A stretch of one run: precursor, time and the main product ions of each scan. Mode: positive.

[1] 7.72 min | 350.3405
96.9185 : 14; 111.1144 : 19; 126.0904 : 13; 126.1239 : 17; 135.0400 : 14;
163.1527 : 15; 191.1738 : 17; 210.1854 : 15; 238.2547 : 20; 303.3076 : 19;
307.2608 : 15; 308.7542 : 19; 321.3175 : 16; 325.2091 : 18; 333.2863 : 17;
348.2561 : 14; 348.2895 : 15; 350.3417 : 100

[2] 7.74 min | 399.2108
87.0558 : 20; 146.0090 : 16; 178.1267 : 14; 185.1359 : 14; 188.9508 : 16;
215.1081 : 15; 249.1416 : 13; 250.2444 : 15; 271.2362 : 14; 287.2011 : 16;
329.2455 : 18; 338.2151 : 13; 338.2663 : 14; 339.2946 : 15; 352.3528 : 14;
367.3018 : 15; 390.7752 : 14; 399.2094 : 100

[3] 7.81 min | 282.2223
93.0068 : 7; 126.8997 : 5; 134.0988 : 8; 152.0473 : 7; 158.1780 : 6;
182.0567 : 6; 193.1608 : 5; 195.1054 : 5; 208.1351 : 5; 210.1315 : 9;
211.1334 : 10; 220.1469 : 8; 224.1443 : 5; 242.1678 : 8; 265.2602 : 6;
267.0870 : 8; 279.0884 : 5; 282.2229 : 100

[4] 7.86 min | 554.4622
100.0555 : 16; 113.1343 : 20; 133.0845 : 15; 170.0475 : 15; 177.1097 : 31;
223.0621 : 25; 225.0578 : 16; 276.1665 : 18; 301.2148 : 16; 313.1959 : 15;
327.2010 : 27; 329.2114 : 16; 371.0999 : 16; 381.2829 : 16; 515.3485 : 15;
537.4358 : 73; 538.4459 : 18; 554.4647 : 100

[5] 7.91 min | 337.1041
81.0666 : 20; 93.0664 : 15; 95.0852 : 34; 109.1072 : 17; 111.0828 : 23;
114.0910 : 18; 125.1291 : 21; 135.1148 : 15; 163.1447 : 16; 184.1685 : 16;
197.1741 : 20; 222.8571 : 16; 240.2315 : 20; 282.2657 : 15; 294.3177 : 21;
321.3160 : 19; 335.2141 : 20; 337.1048 : 100

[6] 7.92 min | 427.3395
123.1184 : 4; 176.9502 : 5; 181.1535 : 4; 191.1789 : 5; 191.1981 : 4;
210.1273 : 4; 217.1919 : 5; 227.0728 : 4; 383.3224 : 5; 385.3268 : 5;
395.3667 : 5; 409.3550 : 4; 411.3137 : 4; 411.3562 : 7; 412.3708 : 4;
425.2810 : 7; 425.3380 : 5; 427.3395 : 100

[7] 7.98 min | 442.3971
95.0850 : 87; 99.0771 : 65; 133.0988 : 62; 137.1268 : 63; 173.0966 : 86;
173.1542 : 79; 181.2309 : 62; 193.2017 : 69; 227.1824 : 82; 241.1595 : 87;
254.1460 : 77; 257.1866 : 68; 281.9480 : 62; 379.1806 : 62; 405.3190 : 67;
407.3629 : 100; 409.3517 : 99; 423.3244 : 95

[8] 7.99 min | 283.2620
82.9443 : 44; 87.0444 : 41; 89.0573 : 37; 101.0963 : 38; 135.1146 : 67;
139.1127 : 53; 143.0733 : 41; 143.1113 : 39; 163.1488 : 45; 177.1602 : 71;
177.1751 : 38; 181.1620 : 38; 196.1783 : 41; 213.0973 : 41; 247.2418 : 96;
248.2427 : 41; 265.2525 : 55; 283.2610 : 100

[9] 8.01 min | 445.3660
85.1007 : 45; 125.0428 : 52; 161.1318 : 41; 173.7905 : 56; 177.1616 : 93;
179.1013 : 41; 187.0991 : 42; 203.1424 : 47; 247.2397 : 52; 255.1804 : 44;
287.2091 : 49; 288.2091 : 40; 288.3537 : 43; 325.2541 : 47; 427.3567 : 100;
443.3262 : 46; 443.3642 : 44; 445.3705 : 82

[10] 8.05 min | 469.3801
87.0893 : 35; 109.0660 : 28; 137.1298 : 21; 196.1013 : 21; 203.1490 : 21;
245.1444 : 22; 259.1766 : 20; 333.1741 : 22; 363.2025 : 22; 427.3160 : 23;
437.3138 : 25; 440.3875 : 21; 451.3910 : 22; 451.5050 : 23; 452.3909 : 35;
455.3534 : 24; 467.3417 : 29; 469.3774 : 100

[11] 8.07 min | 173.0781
102.0662 : 19; 111.0556 : 27; 114.0847 : 8; 136.1441 : 3; 143.8428 : 3;
173.0785 : 100

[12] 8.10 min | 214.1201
108.0838 : 25; 119.0798 : 43; 131.0906 : 19; 145.0447 : 29; 147.1161 : 28;
159.1120 : 24; 198.1526 : 36; 212.2714 : 3; 214.1163 : 100

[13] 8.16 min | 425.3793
95.0917 : 56; 109.0986 : 67; 133.0836 : 46; 137.1393 : 59; 143.0813 : 47;
163.1479 : 63; 177.1617 : 48; 191.1809 : 77; 217.1950 : 71; 219.2134 : 48;
224.1778 : 50; 239.1490 : 53; 315.3011 : 49; 343.3176 : 47; 378.3433 : 51;
394.3484 : 81; 409.3787 : 56; 423.3288 : 100

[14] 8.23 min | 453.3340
98.0573 : 52; 109.1015 : 49; 149.1382 : 48; 166.1045 : 65; 171.1206 : 53;
175.1498 : 48; 187.1503 : 58; 190.0324 : 47; 215.1846 : 52; 221.1370 : 45;
275.2695 : 50; 317.1927 : 50; 395.2025 : 52; 413.2978 : 50; 450.8596 : 69;
451.2565 : 55; 451.4622 : 54; 453.3323 : 100

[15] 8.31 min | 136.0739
83.0480 : 2; 117.9611 : 29; 136.0738 : 100

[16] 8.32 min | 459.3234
109.1034 : 6; 158.1083 : 6; 159.1207 : 6; 161.1301 : 5; 181.0900 : 8;
187.0049 : 6; 194.1240 : 6; 202.9932 : 6; 205.9955 : 6; 221.1515 : 6;
231.1853 : 6; 287.1982 : 6; 299.0330 : 7; 430.2773 : 6; 440.3126 : 7;
444.3024 : 11; 456.3299 : 9; 459.3234 : 100

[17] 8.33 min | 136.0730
81.0704 : 14; 93.8950 : 1; 109.0764 : 11; 117.9602 : 16; 136.0739 : 100

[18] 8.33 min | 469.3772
129.1089 : 18; 130.0595 : 22; 132.9917 : 18; 146.1005 : 21; 217.9639 : 27;
283.1191 : 17; 284.8244 : 21; 318.6635 : 17; 320.6719 : 18; 375.1861 : 17;
387.2624 : 19; 427.2835 : 18; 427.3136 : 22; 449.3828 : 18; 466.3680 : 22;
467.3655 : 20; 467.4521 : 18; 469.3781 : 100

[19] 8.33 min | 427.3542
111.1187 : 84; 119.0845 : 73; 129.0750 : 77; 133.1041 : 94; 140.0744 : 87;
143.0859 : 94; 164.1550 : 82; 177.1631 : 75; 194.1129 : 83; 294.8805 : 83;
313.2495 : 76; 351.3503 : 80; 355.1730 : 79; 357.2594 : 89; 383.2961 : 90;
409.3658 : 77; 425.2906 : 100; 427.3534 : 75

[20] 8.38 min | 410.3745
117.0946 : 29; 153.0569 : 32; 153.1258 : 25; 178.1695 : 33; 186.1169 : 25;
196.8622 : 25; 224.0823 : 27; 253.2005 : 22; 269.1027 : 24; 304.3129 : 24;
349.3333 : 36; 351.3466 : 26; 358.3162 : 23; 362.3448 : 27; 367.3568 : 42;
376.3198 : 49; 395.3484 : 28; 410.3721 : 100

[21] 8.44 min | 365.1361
113.0637 : 20; 127.1510 : 23; 137.0740 : 18; 155.1251 : 15; 184.8929 : 17;
206.1868 : 22; 224.2372 : 19; 241.1207 : 20; 269.2756 : 18; 276.2829 : 19;
314.7680 : 17; 320.2556 : 16; 320.3339 : 19; 322.3424 : 16; 329.1654 : 23;
349.2962 : 17; 363.1925 : 22; 365.1386 : 100

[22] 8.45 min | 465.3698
107.9642 : 36; 113.1314 : 37; 128.1506 : 34; 146.0934 : 38; 173.0845 : 42;
183.0618 : 35; 187.0294 : 33; 240.9108 : 36; 245.2224 : 34; 269.1125 : 35;
273.0800 : 33; 282.2467 : 53; 308.1400 : 32; 329.2449 : 34; 428.4125 : 40;
446.3912 : 33; 447.3158 : 35; 465.3700 : 100

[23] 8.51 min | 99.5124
80.9381 : 25; 97.0117 : 100

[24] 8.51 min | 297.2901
75.0551 : 14; 97.1027 : 14; 111.1146 : 18; 127.0770 : 18; 171.1465 : 14;
175.1334 : 14; 185.1093 : 14; 188.0204 : 14; 192.1347 : 15; 239.2227 : 18;
239.2473 : 31; 257.2516 : 16; 279.1555 : 12; 281.1255 : 20; 283.1192 : 22;
295.2802 : 17; 295.3520 : 19; 297.2920 : 100

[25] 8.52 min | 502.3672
89.0593 : 31; 119.0845 : 28; 154.0572 : 31; 155.0607 : 31; 230.2070 : 42;
269.0963 : 31; 329.1871 : 45; 362.2372 : 41; 382.2202 : 31; 461.3408 : 69;
462.3519 : 54; 465.3398 : 29; 479.3479 : 100; 480.3601 : 59; 496.8603 : 31;
499.3900 : 28; 499.4027 : 29; 500.4030 : 36

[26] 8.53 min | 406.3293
81.0150 : 13; 95.0875 : 13; 136.0146 : 14; 149.1297 : 15; 189.1617 : 15;
195.1254 : 14; 216.9994 : 24; 221.1715 : 13; 250.1726 : 13; 283.2463 : 13;
293.1965 : 14; 337.3608 : 19; 346.3485 : 19; 348.0897 : 15; 360.3234 : 31;
385.2697 : 15; 389.3194 : 15; 406.3286 : 100

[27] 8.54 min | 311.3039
105.0751 : 52; 111.0769 : 39; 123.1217 : 50; 175.0334 : 61; 177.0964 : 47;
195.0921 : 44; 224.2164 : 55; 229.1103 : 53; 237.1668 : 46; 250.0877 : 54;
253.2227 : 48; 255.0801 : 43; 256.2659 : 27; 271.2695 : 35; 280.1064 : 49;
294.2937 : 31; 309.3069 : 38; 311.3047 : 100

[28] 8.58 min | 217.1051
80.9505 : 6; 90.9761 : 12; 148.0874 : 9; 157.0724 : 10; 158.0807 : 7;
174.9648 : 6; 188.1157 : 6; 217.1053 : 100

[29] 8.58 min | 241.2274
82.9139 : 10; 85.1006 : 22; 97.1143 : 39; 121.1041 : 42; 155.9581 : 12;
168.1012 : 39; 172.0940 : 26; 182.8922 : 20; 183.0778 : 30; 188.0257 : 3;
193.0533 : 15; 223.1754 : 9; 241.2281 : 100

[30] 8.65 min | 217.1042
90.9794 : 13; 149.0801 : 2; 158.0723 : 6; 165.1054 : 11; 175.1111 : 11;
176.1281 : 7; 198.1518 : 10; 199.0961 : 2; 200.8955 : 11; 217.1037 : 100

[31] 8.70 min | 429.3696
97.0649 : 30; 132.0708 : 28; 145.1017 : 31; 150.0991 : 33; 163.1418 : 30;
177.1311 : 61; 187.1506 : 53; 221.2211 : 36; 288.1981 : 29; 289.2116 : 29;
305.3282 : 28; 383.2329 : 28; 393.3364 : 28; 411.3629 : 45; 427.2584 : 34;
427.3018 : 40; 427.3569 : 38; 429.3755 : 100

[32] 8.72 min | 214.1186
112.8898 : 62; 129.0111 : 36; 129.0969 : 83; 131.0879 : 67; 149.1264 : 52;
150.0943 : 100; 153.0167 : 51; 170.1896 : 62; 172.1196 : 6; 184.1384 : 41;
196.1058 : 56; 199.1467 : 51; 199.9893 : 64; 203.8286 : 77

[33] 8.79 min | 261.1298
135.0071 : 11; 162.0822 : 11; 172.1015 : 12; 178.0935 : 7; 179.1413 : 10;
191.7922 : 5; 204.0303 : 13; 204.1525 : 8; 220.1581 : 10; 232.1162 : 8;
254.1746 : 11; 254.2190 : 13; 259.1114 : 7; 261.1302 : 100

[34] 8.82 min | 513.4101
111.0679 : 14; 172.1146 : 10; 173.1124 : 10; 184.8839 : 10; 200.8621 : 13;
210.1847 : 10; 211.0561 : 11; 244.0365 : 11; 258.8491 : 13; 318.8254 : 12;
378.2252 : 10; 427.1932 : 11; 446.1287 : 11; 460.3331 : 13; 469.3709 : 12;
470.3764 : 11; 471.3778 : 11; 513.4081 : 100

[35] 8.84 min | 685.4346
101.0941 : 8; 172.1016 : 12; 254.0955 : 9; 274.1839 : 9; 308.6903 : 10;
328.0899 : 9; 329.1243 : 12; 385.0455 : 9; 403.2007 : 10; 421.1781 : 9;
487.2878 : 8; 495.2550 : 9; 496.2735 : 9; 555.4513 : 9; 674.5664 : 11;
682.0643 : 9; 682.4295 : 9; 685.4301 : 100

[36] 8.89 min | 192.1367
80.9467 : 18; 82.0649 : 13; 91.0529 : 19; 100.0752 : 6; 118.0449 : 23;
119.0501 : 36; 120.0493 : 7; 123.0942 : 20; 124.0755 : 7; 137.0758 : 10;
148.1135 : 14; 150.0726 : 19; 161.0689 : 13; 192.1380 : 100

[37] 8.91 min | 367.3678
125.1342 : 36; 139.1132 : 35; 154.1554 : 32; 172.1043 : 26; 183.8826 : 28;
184.8936 : 37; 199.9654 : 43; 208.1119 : 33; 225.0677 : 26; 238.2204 : 27;
261.2476 : 32; 320.3363 : 36; 321.2693 : 31; 323.2608 : 27; 323.3502 : 29;
351.3081 : 27; 365.1782 : 27; 367.3702 : 100

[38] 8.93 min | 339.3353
80.9485 : 16; 82.9481 : 13; 83.0894 : 20; 129.0904 : 11; 143.1187 : 13;
171.0341 : 11; 185.9861 : 13; 271.1114 : 11; 294.3063 : 12; 295.3202 : 13;
314.2416 : 12; 321.2729 : 11; 321.3136 : 12; 337.1046 : 14; 337.1154 : 12;
337.1317 : 27; 337.3181 : 20; 339.3368 : 100

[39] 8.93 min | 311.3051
90.9797 : 43; 106.9478 : 30; 111.1152 : 30; 133.0853 : 31; 171.0861 : 30;
174.0793 : 42; 184.8842 : 35; 209.1141 : 44; 238.1683 : 35; 240.1453 : 28;
242.8487 : 29; 248.1256 : 25; 248.1976 : 35; 251.1286 : 30; 253.1744 : 33;
294.2791 : 30; 309.2848 : 29; 311.3047 : 100

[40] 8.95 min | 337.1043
95.0872 : 19; 133.0899 : 24; 140.1046 : 17; 155.1147 : 17; 170.0967 : 16;
176.9821 : 15; 179.1762 : 15; 181.1671 : 16; 185.1736 : 23; 186.0648 : 20;
200.9554 : 17; 223.2313 : 17; 270.9969 : 17; 294.2990 : 14; 295.2178 : 17;
316.6606 : 15; 335.3105 : 16; 337.1015 : 100

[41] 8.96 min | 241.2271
83.0677 : 22; 99.1126 : 25; 111.1184 : 20; 133.0853 : 23; 158.0808 : 30;
158.1329 : 23; 178.9581 : 21; 184.8924 : 24; 198.1217 : 20; 198.2225 : 23;
199.2258 : 29; 224.1293 : 22; 225.1037 : 17; 241.2275 : 100

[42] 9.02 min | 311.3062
106.9520 : 13; 113.8639 : 21; 125.1365 : 22; 133.0831 : 13; 170.1460 : 13;
173.0787 : 13; 184.8870 : 28; 199.2062 : 23; 205.1455 : 20; 226.9480 : 21;
229.1517 : 15; 230.1392 : 26; 239.1482 : 17; 240.2039 : 13; 247.1464 : 14;
267.1487 : 24; 294.2724 : 17; 311.3074 : 100

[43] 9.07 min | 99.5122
97.0084 : 100

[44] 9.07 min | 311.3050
130.9245 : 16; 154.1234 : 18; 158.9590 : 14; 184.8870 : 14; 185.1764 : 18;
204.1416 : 17; 226.9570 : 17; 231.1031 : 19; 241.2280 : 16; 242.9232 : 15;
245.0816 : 18; 254.1403 : 19; 265.1539 : 22; 267.1389 : 16; 268.2872 : 19;
269.3238 : 21; 287.2043 : 15; 311.3032 : 100

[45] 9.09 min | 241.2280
83.0858 : 36; 96.9203 : 30; 114.1272 : 47; 138.8999 : 26; 155.0529 : 30;
174.9329 : 42; 175.0329 : 33; 182.1935 : 36; 184.8897 : 30; 195.1109 : 30;
196.0702 : 27; 198.2253 : 22; 241.2281 : 100

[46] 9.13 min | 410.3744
83.0840 : 16; 107.9639 : 12; 109.1011 : 23; 158.9616 : 12; 205.0459 : 12;
218.9155 : 23; 229.1939 : 12; 276.2325 : 15; 333.3073 : 14; 337.3233 : 13;
350.3465 : 19; 358.3077 : 15; 367.3664 : 19; 376.3262 : 16; 377.3226 : 22;
388.9613 : 18; 393.3474 : 26; 410.3720 : 100

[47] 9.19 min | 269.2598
90.9778 : 20; 111.1185 : 27; 121.0820 : 19; 139.1461 : 27; 142.0600 : 25;
157.0572 : 23; 173.0997 : 22; 182.9000 : 22; 183.1151 : 20; 184.8951 : 23;
186.1136 : 40; 196.1259 : 16; 207.0865 : 18; 209.1258 : 17; 211.1143 : 14;
225.1067 : 14; 227.2536 : 17; 269.2562 : 100

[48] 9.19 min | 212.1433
90.9759 : 7; 97.1024 : 21; 119.0603 : 22; 120.0843 : 18; 139.0242 : 21;
169.0870 : 24; 175.0934 : 18; 195.1165 : 12; 212.1424 : 100

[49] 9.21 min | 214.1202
102.0651 : 58; 153.1672 : 27; 164.8482 : 47; 174.1082 : 51; 182.0781 : 39;
196.0842 : 52; 198.0070 : 37; 210.1448 : 20; 214.1206 : 100

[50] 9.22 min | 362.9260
90.9753 : 48; 121.0733 : 31; 140.0458 : 35; 155.0578 : 27; 158.9672 : 45;
171.0654 : 29; 192.9453 : 34; 219.1715 : 30; 226.9537 : 100; 227.9615 : 38;
250.1750 : 34; 306.1322 : 32; 321.2910 : 28; 322.9681 : 34; 347.1694 : 30;
348.3039 : 31; 361.1506 : 90; 361.2152 : 31

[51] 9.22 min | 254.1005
129.0973 : 24; 170.0968 : 36; 172.0953 : 100; 174.0217 : 20; 182.9457 : 23;
184.0958 : 24; 184.8870 : 23; 196.0563 : 24; 199.1445 : 24; 208.1494 : 40;
210.1477 : 37; 214.1293 : 30; 219.1273 : 27; 220.9617 : 27; 232.0501 : 30;
237.1325 : 26; 239.1499 : 41; 254.0995 : 58

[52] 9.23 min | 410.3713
107.9681 : 27; 111.1101 : 24; 152.0448 : 22; 183.0533 : 23; 196.1788 : 22;
198.8557 : 22; 226.9570 : 41; 249.2325 : 27; 250.1768 : 37; 266.2169 : 25;
316.3140 : 30; 348.3246 : 52; 350.3365 : 31; 365.3550 : 38; 368.3655 : 23;
376.3198 : 42; 377.3264 : 54; 410.3744 : 100

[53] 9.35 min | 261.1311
91.0499 : 5; 107.9619 : 3; 119.0842 : 5; 125.0320 : 5; 135.0052 : 7;
136.0096 : 1; 138.8906 : 5; 161.0893 : 6; 162.1079 : 1; 184.8843 : 7;
191.1104 : 4; 200.9724 : 2; 203.0891 : 3; 204.0649 : 4; 220.8672 : 6;
244.1240 : 4; 258.8369 : 3; 261.1307 : 100

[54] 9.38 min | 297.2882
87.0409 : 18; 90.9779 : 19; 124.0483 : 23; 150.0996 : 22; 154.9663 : 22;
162.9215 : 19; 181.1832 : 18; 202.9021 : 35; 213.1152 : 21; 227.9525 : 20;
235.1222 : 29; 237.1356 : 26; 239.1144 : 23; 241.1787 : 18; 256.9149 : 21;
263.0699 : 27; 281.2614 : 19; 297.2885 : 100

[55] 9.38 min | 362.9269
90.9760 : 75; 107.9653 : 27; 125.1343 : 23; 135.0005 : 32; 158.9632 : 44;
160.9733 : 23; 165.1674 : 34; 169.9905 : 27; 179.0858 : 27; 224.0729 : 39;
226.9487 : 100; 252.1507 : 28; 253.1777 : 25; 294.0781 : 26; 294.9311 : 27;
304.0833 : 28; 335.3144 : 24; 347.3102 : 28

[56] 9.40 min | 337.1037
111.0808 : 11; 115.0829 : 11; 132.0393 : 8; 135.0005 : 16; 153.1672 : 12;
205.1570 : 11; 211.0595 : 10; 255.2446 : 11; 268.9651 : 13; 270.9742 : 9;
283.2757 : 12; 292.2568 : 11; 300.7986 : 9; 311.3725 : 8; 317.1668 : 11;
319.2700 : 9; 320.1694 : 11; 337.1066 : 100

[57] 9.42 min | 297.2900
80.9468 : 12; 90.9760 : 15; 111.1101 : 15; 134.1034 : 13; 136.0815 : 16;
145.1214 : 12; 157.1345 : 16; 162.0105 : 11; 184.8870 : 11; 186.8848 : 12;
194.1097 : 14; 214.1178 : 11; 216.9432 : 11; 237.1111 : 14; 254.1277 : 14;
255.2319 : 12; 279.2146 : 13; 297.2910 : 100

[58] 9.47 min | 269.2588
102.0641 : 16; 132.9868 : 14; 135.0006 : 16; 135.1369 : 13; 136.1210 : 17;
140.1494 : 18; 145.0016 : 16; 186.1164 : 14; 206.9950 : 22; 210.1823 : 20;
211.1230 : 13; 226.2417 : 16; 227.1338 : 13; 245.0879 : 17; 251.1099 : 17;
252.2265 : 18; 254.1277 : 13; 269.2585 : 100

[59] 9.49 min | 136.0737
117.9630 : 25; 136.0739 : 100

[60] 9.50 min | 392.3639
135.0052 : 44; 149.0244 : 62; 172.1045 : 58; 192.1783 : 63; 223.2166 : 57;
225.9577 : 44; 226.9497 : 55; 244.8390 : 43; 306.2471 : 47; 323.2076 : 52;
329.2909 : 51; 335.2125 : 50; 349.3548 : 43; 350.3626 : 52; 373.1585 : 44;
376.3582 : 49; 390.2486 : 61; 392.3618 : 100

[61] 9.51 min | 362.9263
80.9486 : 31; 90.9781 : 57; 158.9646 : 27; 169.2086 : 29; 206.8921 : 24;
211.1779 : 24; 213.1327 : 24; 219.1774 : 30; 226.9542 : 100; 226.9990 : 40;
227.9566 : 28; 261.0391 : 34; 321.1768 : 24; 321.3391 : 31; 361.1424 : 67;
361.2077 : 24; 361.2654 : 29; 361.3173 : 27

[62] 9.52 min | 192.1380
81.0703 : 15; 119.0486 : 46; 120.0532 : 31; 131.0838 : 20; 148.1113 : 18;
152.0718 : 12; 158.0830 : 2; 161.0692 : 6; 176.1183 : 17; 192.1360 : 100

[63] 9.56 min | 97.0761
95.4559 : 18; 97.0764 : 100

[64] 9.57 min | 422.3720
82.9445 : 41; 109.0990 : 37; 132.9868 : 35; 148.9376 : 35; 158.9416 : 41;
158.9691 : 38; 184.8865 : 84; 216.9197 : 59; 226.9546 : 62; 247.9599 : 36;
294.9396 : 46; 350.3356 : 57; 352.8828 : 35; 376.3124 : 43; 387.3476 : 44;
388.3304 : 41; 393.3580 : 54; 422.3711 : 100

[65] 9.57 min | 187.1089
101.9617 : 23; 117.9803 : 27; 118.9627 : 32; 119.9711 : 19; 120.0015 : 17;
127.1462 : 25; 128.0670 : 25; 140.9862 : 25; 141.1015 : 100; 146.9835 : 39;
147.9251 : 20; 163.9891 : 67; 164.9778 : 34; 165.9682 : 32

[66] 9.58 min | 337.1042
97.0613 : 10; 100.0794 : 10; 111.1165 : 10; 132.9868 : 9; 134.9983 : 9;
142.1216 : 11; 162.9063 : 11; 199.1755 : 10; 208.8885 : 9; 261.9940 : 11;
269.0760 : 15; 270.0880 : 9; 293.2945 : 9; 295.0882 : 10; 325.1407 : 10;
335.2144 : 9; 335.3690 : 9; 337.1043 : 100

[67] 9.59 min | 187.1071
99.0972 : 63; 101.1043 : 37; 118.9627 : 52; 119.9732 : 89; 126.0947 : 55;
129.9708 : 65; 142.1050 : 76; 142.9833 : 60; 145.9513 : 13; 163.9687 : 45;
169.0793 : 79; 187.1070 : 100

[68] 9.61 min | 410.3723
83.0876 : 18; 140.0459 : 16; 216.9225 : 22; 221.1835 : 18; 226.9511 : 16;
235.1924 : 15; 269.2652 : 17; 296.1103 : 15; 331.3253 : 15; 333.3041 : 18;
338.3447 : 23; 344.7657 : 21; 350.3441 : 28; 365.8894 : 16; 376.3156 : 62;
393.3500 : 26; 408.3539 : 20; 410.3751 : 100

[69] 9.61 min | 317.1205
80.9504 : 49; 107.9702 : 47; 124.0868 : 37; 136.0792 : 7; 149.0541 : 39;
175.2224 : 24; 179.0912 : 35; 179.1284 : 37; 183.0483 : 38; 215.0877 : 37;
243.1031 : 37; 271.1117 : 27; 277.0561 : 42; 287.2347 : 23; 300.1852 : 29;
315.1721 : 67; 315.2013 : 21; 317.1197 : 100

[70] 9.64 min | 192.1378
100.0774 : 46; 107.0837 : 26; 107.9640 : 18; 119.0502 : 91; 119.8339 : 17;
130.0819 : 37; 132.0896 : 44; 150.1021 : 8; 152.9336 : 27; 175.0672 : 48;
176.1131 : 39; 192.1414 : 100

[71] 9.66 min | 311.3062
85.1041 : 34; 90.9798 : 29; 97.1044 : 29; 107.9660 : 24; 167.0457 : 32;
174.0086 : 28; 187.0969 : 28; 196.9957 : 37; 226.9586 : 38; 242.8459 : 26;
242.9698 : 24; 254.1436 : 28; 255.0573 : 26; 255.2478 : 32; 270.1468 : 32;
284.0124 : 31; 308.9076 : 25; 311.3080 : 100

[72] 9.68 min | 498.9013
90.9779 : 25; 129.9821 : 22; 133.0854 : 23; 138.0251 : 21; 158.9617 : 65;
161.0869 : 33; 166.0912 : 22; 216.9227 : 21; 226.9507 : 100; 233.1691 : 22;
295.1121 : 23; 326.8781 : 23; 371.1627 : 23; 384.0638 : 25; 385.1985 : 24;
430.9050 : 21; 451.3902 : 24; 497.3886 : 39

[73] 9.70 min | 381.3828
90.9798 : 26; 95.0823 : 21; 97.0985 : 44; 114.0933 : 22; 127.1485 : 21;
129.0996 : 24; 148.9352 : 21; 155.1817 : 23; 175.1119 : 22; 184.1714 : 24;
241.2282 : 21; 243.9470 : 21; 246.8529 : 21; 320.3403 : 21; 338.3403 : 39;
379.2050 : 20; 379.7491 : 20; 381.3829 : 100

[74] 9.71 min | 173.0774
114.0933 : 49; 134.0943 : 17; 145.0927 : 42; 157.0747 : 34; 173.0812 : 100

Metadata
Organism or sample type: Homo sapiens
MS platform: maXis
Preparation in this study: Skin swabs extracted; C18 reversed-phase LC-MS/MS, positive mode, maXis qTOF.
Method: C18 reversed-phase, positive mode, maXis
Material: skin swab
Dataset: Skin of the Hadza - C18-LC-MS/MS Positive Polarity
